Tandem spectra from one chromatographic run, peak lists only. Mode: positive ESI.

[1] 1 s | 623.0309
(289.938 7)
(331.952 10)
(351.959 7)
(393.968 17)
(413.975 14)
(415.971 13)
(455.988 20)
(457.982 8)
(475.994 23)
(477.987 33)
(540.005 100)
(541.011 10)
(558.017 31)
(623.030 93)

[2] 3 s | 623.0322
(289.942 8)
(331.953 12)
(351.959 7)
(393.970 23)
(413.975 13)
(415.973 14)
(455.988 20)
(457.991 6)
(475.993 22)
(477.991 37)
(540.004 100)
(541.007 13)
(558.017 36)
(623.031 94)

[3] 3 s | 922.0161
(247.084 5)
(301.154 6)
(505.204 5)
(622.033 4)
(644.004 5)
(653.745 5)
(698.040 5)
(769.958 4)
(922.009 100)

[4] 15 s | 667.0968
(122.925 13)
(158.964 28)
(174.937 15)
(198.977 10)
(216.925 31)
(221.024 15)
(226.954 100)
(232.895 13)
(242.926 48)
(258.904 13)
(280.092 28)
(352.905 12)
(362.933 13)
(622.034 14)

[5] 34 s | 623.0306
(331.952 16)
(351.962 9)
(393.968 26)
(413.978 17)
(415.973 17)
(455.985 21)
(457.981 9)
(475.991 29)
(477.988 40)
(478.994 9)
(540.006 100)
(541.018 13)
(558.017 41)
(623.030 88)

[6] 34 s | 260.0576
(104.106 30)
(107.047 100)
(108.049 11)
(121.063 12)
(124.999 27)
(125.995 5)
(126.017 13)
(131.048 8)
(151.079 6)
(177.100 9)
(178.095 6)
(184.073 25)
(186.083 6)
(214.054 10)

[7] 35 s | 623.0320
(289.942 8)
(331.954 10)
(333.952 7)
(351.956 13)
(393.969 19)
(413.976 16)
(415.972 15)
(455.986 22)
(475.993 23)
(477.990 36)
(540.005 100)
(541.005 11)
(558.016 26)
(623.035 88)

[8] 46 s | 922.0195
(262.989 8)
(280.085 5)
(336.011 6)
(347.044 11)
(508.088 5)
(573.084 6)
(922.022 100)

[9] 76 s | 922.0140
(288.026 11)
(563.918 4)
(677.998 5)
(922.012 100)

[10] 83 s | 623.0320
(289.943 10)
(331.950 12)
(351.957 9)
(393.970 22)
(413.975 16)
(415.971 15)
(455.984 20)
(475.992 25)
(477.989 41)
(478.988 7)
(540.007 100)
(541.006 11)
(558.017 34)
(623.032 95)

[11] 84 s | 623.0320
(289.943 9)
(331.953 14)
(351.956 8)
(393.970 25)
(413.978 18)
(415.972 15)
(455.988 21)
(457.983 8)
(475.994 27)
(477.988 35)
(540.007 100)
(541.012 12)
(558.014 38)
(623.032 93)

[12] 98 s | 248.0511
(107.047 100)
(108.054 7)
(178.071 5)
(183.034 10)
(185.077 6)
(188.999 5)
(189.061 7)
(191.002 7)
(201.043 5)
(226.972 5)
(227.027 19)
(244.981 5)
(245.032 41)
(246.039 7)

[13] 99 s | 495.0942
(164.993 4)
(190.990 4)
(191.038 4)
(197.014 5)
(199.030 6)
(203.022 5)
(206.953 4)
(209.011 9)
(227.024 20)
(245.032 100)
(246.038 9)
(263.041 11)
(361.060 42)
(362.029 5)

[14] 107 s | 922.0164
(301.138 5)
(616.096 5)
(643.995 5)
(874.116 5)
(922.020 100)

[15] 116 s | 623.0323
(125.991 6)
(289.943 8)
(331.953 11)
(351.960 10)
(393.970 25)
(413.975 18)
(415.969 14)
(455.984 21)
(475.990 28)
(477.988 44)
(540.006 100)
(541.004 12)
(558.016 35)
(623.033 92)

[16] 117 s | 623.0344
(289.943 8)
(331.952 14)
(351.959 11)
(393.967 22)
(413.973 15)
(415.969 14)
(455.986 18)
(457.985 9)
(475.995 29)
(477.989 42)
(540.006 100)
(541.009 15)
(558.017 33)
(623.031 99)

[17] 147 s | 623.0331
(289.946 9)
(331.953 14)
(351.961 9)
(393.972 24)
(413.975 13)
(415.971 15)
(455.986 20)
(457.981 7)
(475.992 22)
(477.989 37)
(540.007 100)
(541.010 10)
(558.017 36)
(623.032 90)

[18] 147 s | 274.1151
(137.098 7)
(140.103 11)
(158.114 16)
(165.085 8)
(169.075 19)
(179.103 7)
(185.072 8)
(187.047 9)
(187.087 17)
(197.067 9)
(215.080 100)
(216.035 7)
(216.085 12)
(256.161 9)

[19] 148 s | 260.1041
(117.071 6)
(145.076 38)
(155.058 26)
(156.070 7)
(171.058 6)
(172.087 13)
(173.068 24)
(183.054 52)
(184.061 6)
(185.055 6)
(200.991 7)
(201.063 100)
(202.065 19)
(203.080 6)

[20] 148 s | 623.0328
(289.944 8)
(331.952 14)
(351.960 12)
(393.970 24)
(413.975 19)
(415.974 17)
(455.989 20)
(457.979 7)
(475.992 26)
(477.989 41)
(540.008 99)
(541.008 13)
(558.017 36)
(623.031 100)

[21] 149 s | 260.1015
(130.066 6)
(144.066 6)
(145.075 22)
(147.082 4)
(155.061 37)
(156.064 7)
(157.073 7)
(171.053 12)
(172.080 9)
(173.071 23)
(183.054 62)
(184.060 15)
(201.063 100)
(202.071 21)

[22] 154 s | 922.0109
(152.019 5)
(249.991 5)
(252.082 5)
(301.074 18)
(314.181 6)
(321.096 5)
(325.062 6)
(383.052 6)
(389.159 5)
(390.109 6)
(504.076 5)
(677.982 7)
(922.010 100)

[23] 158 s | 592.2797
(124.082 7)
(156.013 14)
(158.115 7)
(166.123 4)
(184.133 16)
(204.042 25)
(279.091 71)
(280.092 14)
(281.098 5)
(313.125 7)
(314.194 100)
(315.197 25)
(316.199 4)
(329.164 4)

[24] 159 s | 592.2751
(124.085 3)
(156.011 7)
(158.120 5)
(166.123 4)
(184.132 10)
(204.043 20)
(205.047 4)
(279.089 73)
(280.089 11)
(281.085 5)
(296.188 4)
(313.131 6)
(314.193 100)
(315.201 18)

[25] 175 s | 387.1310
(175.032 3)
(193.039 5)
(195.027 4)
(213.041 19)
(214.044 5)
(231.053 100)
(232.059 5)
(248.994 4)
(249.063 92)
(250.062 11)
(254.062 5)
(272.073 3)
(322.144 3)
(348.075 4)

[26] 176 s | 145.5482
(104.060 25)
(118.066 22)
(124.995 35)
(128.987 19)
(129.033 18)
(142.999 100)

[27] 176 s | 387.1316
(189.041 2)
(193.039 7)
(195.031 6)
(210.091 2)
(213.043 20)
(231.052 100)
(232.055 10)
(249.005 3)
(249.062 87)
(250.070 6)
(251.063 3)
(254.071 4)
(267.077 3)
(272.076 2)

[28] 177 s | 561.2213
(213.014 2)
(213.045 11)
(231.054 33)
(232.059 6)
(249.008 4)
(249.064 100)
(250.067 5)
(251.072 3)
(267.075 2)
(272.081 4)
(314.196 3)
(387.043 3)
(387.129 38)
(388.137 12)

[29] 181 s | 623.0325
(289.942 9)
(331.955 13)
(351.957 10)
(393.970 22)
(413.976 16)
(415.969 13)
(455.988 22)
(457.984 9)
(475.994 20)
(477.990 37)
(540.005 100)
(541.006 11)
(558.016 36)
(623.032 93)

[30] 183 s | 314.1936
(95.083 16)
(97.100 7)
(123.075 7)
(140.106 54)
(141.109 9)
(158.115 47)
(159.106 13)
(166.124 33)
(184.132 100)
(185.141 12)
(217.117 9)
(236.136 7)
(296.170 8)
(314.194 73)

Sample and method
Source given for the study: animalia
MS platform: maXis
Preparation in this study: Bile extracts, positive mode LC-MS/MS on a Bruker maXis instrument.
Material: bile
Method: positive mode LC-MS/MS, maXis
Project: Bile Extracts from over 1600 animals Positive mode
